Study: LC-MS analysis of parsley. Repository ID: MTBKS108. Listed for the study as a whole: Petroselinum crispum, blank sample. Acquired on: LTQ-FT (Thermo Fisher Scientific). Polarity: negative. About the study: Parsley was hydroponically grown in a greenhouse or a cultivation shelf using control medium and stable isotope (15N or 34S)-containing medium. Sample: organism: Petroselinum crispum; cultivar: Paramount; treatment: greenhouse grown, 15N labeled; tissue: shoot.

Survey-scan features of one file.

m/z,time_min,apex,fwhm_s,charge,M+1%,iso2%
425.328,96.89,4.4e3,113,-,-,-
747.543,96.89,4.0e3,94,-,-,-
793.522,96.89,2.2e3,94,-,-,-
270.051,97.20,1.0e3,206,-,-,-
1011.557,97.51,5.6e3,131,-,-,-
449.259,97.51,2.3e3,243,-,-,-
486.288,97.51,1.3e3,131,-,-,-
469.354,97.51,1.1e3,169,-,-,-
876.955,97.51,9.0e2,94,-,-,-
369.302,97.83,5.5e3,94,-,-,-
837.466,97.83,2.5e3,150,-,-,-
269.212,97.83,1.6e3,131,-,-,-
677.544,98.14,2.7e3,169,-,-,-
271.228,98.45,3.4e3,187,-,-,-
515.242,98.45,1.2e3,150,-,-,-
471.296,98.45,1.2e3,206,-,-,-
513.141,98.76,1.5e3,169,-,-,-
521.338,98.76,1.2e3,75,-,-,-
325.277,98.76,9.1e2,94,-,-,-
769.445,99.07,1.7e3,225,-,-,-
273.135,99.07,1.1e3,131,-,-,-
631.402,99.70,4.2e3,112,-,-,-
531.214,99.70,1.7e3,206,-,-,-
671.473,100.32,4.4e3,148,-,-,-
591.576,100.32,3.7e3,167,-,-,-
299.150,100.32,3.2e3,203,-,-,-
607.157,100.32,2.9e3,391,-,-,-
395.317,100.32,2.8e3,204,-,-,-
383.280,100.32,2.5e3,167,-,-,-
667.378,100.62,6.0e3,110,-,-,-
733.102,100.62,5.6e3,110,-,-,-
806.510,100.62,5.6e3,129,-,-,-
930.936,100.62,4.9e3,336,-,-,-
281.071,100.62,3.7e3,166,-,-,-
705.451,100.93,6.4e3,296,1,51,-
609.149,100.93,3.6e3,259,-,-,-
1045.950,100.93,3.4e3,129,-,-,-
411.312,100.93,3.3e3,315,-,-,-
326.188,100.93,3.2e3,427,-,-,-
273.098,100.93,2.5e3,111,-,-,-
444.244,101.23,5.9e3,202,-,-,-
285.207,101.23,3.9e3,184,-,-,-
519.252,101.23,3.2e3,148,-,-,-
468.234,101.23,2.9e3,184,-,-,-
313.240,101.23,2.5e3,167,-,-,-
717.131,101.23,2.0e3,129,-,-,-
357.241,101.23,1.5e3,167,-,-,-
574.328,101.54,5.6e3,221,-,-,-
389.256,101.54,5.0e3,278,-,-,-
473.283,101.54,4.9e3,315,-,-,-
523.398,101.54,4.4e3,239,-,-,-
453.360,101.54,4.3e3,166,-,-,-
539.396,101.54,4.2e3,111,-,-,-
470.213,101.54,4.2e3,204,-,-,-
509.392,101.54,4.1e3,129,-,-,-
225.062,101.54,4.0e3,297,-,-,-
285.029,101.54,3.4e3,241,-,-,-
507.476,101.54,3.2e3,148,-,-,-
273.136,101.54,2.9e3,184,-,-,-
465.434,101.54,2.6e3,147,-,-,-
417.211,101.54,2.4e3,184,-,-,-
207.052,101.54,2.2e3,354,-,-,-
271.120,101.54,1.7e3,185,-,-,-
451.288,101.84,6.0e3,241,-,-,-
830.948,101.84,5.9e3,785,-,-,-
717.596,101.84,5.0e3,204,-,-,-
527.294,101.84,4.5e3,259,-,-,-
413.330,101.84,4.4e3,129,-,-,-
405.286,101.84,4.3e3,296,-,-,-
521.255,101.84,3.9e3,204,-,-,-
337.133,101.84,3.5e3,148,-,-,-
443.303,101.84,2.9e3,166,-,-,-
387.167,101.84,2.8e3,166,-,-,-
301.129,101.84,2.6e3,203,-,-,-
995.935,102.16,3.8e3,241,-,-,-
471.260,102.47,6.0e3,259,-,-,-
575.321,102.47,5.6e3,202,-,-,-
470.261,102.47,5.3e3,223,-,-,-
527.394,102.47,3.9e3,296,-,-,-
565.523,102.47,3.4e3,278,-,-,-
455.276,102.77,6.2e3,278,-,-,-
549.523,102.77,3.7e3,352,-,-,-
280.982,102.77,2.7e3,129,-,-,-
752.569,103.08,6.1e3,186,-,-,-
1381.224,103.08,6.0e3,186,-,-,-
449.313,103.08,5.7e3,278,-,-,-
641.570,103.08,5.6e3,148,-,-,-
753.562,103.08,5.2e3,186,-,-,-
513.237,103.08,5.0e3,258,-,-,-
1085.833,103.08,5.0e3,167,-,-,-
425.332,103.08,4.1e3,129,-,-,-
441.284,103.08,3.0e3,148,-,-,-
461.296,103.08,2.9e3,204,-,-,-
479.330,103.08,2.6e3,168,-,-,-
1095.968,103.08,2.2e3,130,-,-,-
956.859,103.38,6.6e3,204,-,-,-
497.348,103.38,5.8e3,315,-,-,-
594.964,103.38,4.5e3,186,-,-,-
644.960,103.38,4.0e3,241,-,-,-
702.540,103.38,3.5e3,223,-,-,-
551.348,103.38,3.0e3,130,-,-,-
259.119,103.38,2.7e3,258,-,-,-
480.971,103.69,5.7e3,278,-,-,-
469.390,103.69,4.3e3,112,-,-,-
880.946,103.99,5.5e3,241,-,-,-
521.336,103.99,4.9e3,241,-,-,-
459.370,103.99,4.2e3,130,-,-,-
584.357,103.99,3.4e3,186,-,-,-
980.938,104.33,6.4e3,130,-,-,-
506.377,104.33,5.5e3,112,-,-,-
930.936,104.33,4.7e3,167,-,-,-
537.343,104.33,4.6e3,241,-,-,-
245.103,104.63,4.0e3,278,-,-,-
313.239,104.63,2.9e3,94,-,-,-
1105.043,106.54,7.5e2,11,-,-,-
